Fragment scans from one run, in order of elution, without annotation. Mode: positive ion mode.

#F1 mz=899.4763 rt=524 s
Product m/z	Height
101.0580	605
175.0146	421
177.0883	999
201.1171	302
247.2358	289
298.7341	289
365.1349	618
441.3119	355
523.3127	408
545.2236	355
577.3658	578
593.1883	394
897.1160	381
897.5589	394

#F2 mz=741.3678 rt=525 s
Product m/z	Height
145.1030	45
149.0547	53
272.2598	40
298.7409	37
304.2158	36
325.1933	36
337.1025	999
338.1047	362
339.1072	101
340.1164	49
365.1361	56
591.3930	47
736.0322	39
737.5000	37

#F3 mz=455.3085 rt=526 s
Product m/z	Height
123.9394	42
175.0131	999
176.0188	91
177.0175	44
193.0235	109
221.2266	44
295.2225	61
301.1553	46
315.1709	144
316.1580	53
319.1704	40
337.1002	70
413.3025	46
441.3735	42

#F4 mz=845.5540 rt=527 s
Product m/z	Height
171.1017	59
261.1075	61
392.2487	61
405.3043	67
420.3199	69
427.2800	999
428.2834	231
441.2918	699
442.2988	225
443.2543	97
443.3040	105
447.3393	87
503.3732	69
825.5757	59

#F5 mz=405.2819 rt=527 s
Product m/z	Height
94.0640	28
121.0266	145
133.0843	25
149.0215	999
150.0242	117
150.0853	25
215.1679	27
247.1268	26
248.1299	25
269.2430	114
270.2453	28
337.1065	36
365.1289	42
387.2792	27

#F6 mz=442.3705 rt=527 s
Product m/z	Height
95.0857	45
105.0688	33
109.1002	45
145.1194	46
163.1300	32
175.0134	157
245.2248	46
263.2344	110
264.2344	43
307.2597	999
308.2636	288
309.2723	121
351.2866	33
425.3624	33

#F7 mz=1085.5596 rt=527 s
Product m/z	Height
177.0914	550
201.1116	448
341.2654	397
342.2708	387
563.3571	459
599.2807	877
709.4075	999
746.3256	418
799.4035	489
945.4298	459
963.5634	448
964.5698	438
1081.6378	775
1082.6730	530

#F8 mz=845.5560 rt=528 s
Product m/z	Height
149.0191	39
315.1525	26
365.1406	30
420.3093	29
427.2784	999
428.2812	242
429.2837	96
441.2947	936
442.2970	326
443.2490	110
443.3011	58
447.3423	48
448.3442	31
843.5365	30

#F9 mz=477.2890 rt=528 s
Product m/z	Height
175.0104	352
233.9086	158
299.1698	158
317.1801	187
323.1356	288
337.1505	999
338.1519	237
338.9458	173
339.1654	165
341.0316	158
355.1801	201
443.2965	158
461.3720	194
475.3814	208

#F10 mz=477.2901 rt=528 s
Product m/z	Height
122.0983	118
147.1143	124
175.0119	165
176.0125	113
177.0201	196
193.1686	113
196.9967	216
221.1913	124
337.1022	180
337.1524	999
337.2319	124
338.1510	335
475.2913	196
475.3739	263

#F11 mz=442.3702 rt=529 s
Product m/z	Height
95.0838	69
109.1046	72
110.1037	69
163.1327	92
175.0128	549
176.0322	72
254.2241	69
299.1775	75
307.2601	999
308.2628	191
309.2707	72
329.2764	87
341.3187	81
426.3525	72

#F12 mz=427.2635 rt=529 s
Product m/z	Height
119.0876	888
121.0985	851
131.0825	777
158.0533	999
161.1325	740
172.0055	814
231.1019	925
233.1131	777
237.1770	851
245.2293	851
307.2629	814
367.1790	888
371.3179	777
425.3632	851

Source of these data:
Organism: Homo sapiens
Acquired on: maXis
Material: skin swab
Data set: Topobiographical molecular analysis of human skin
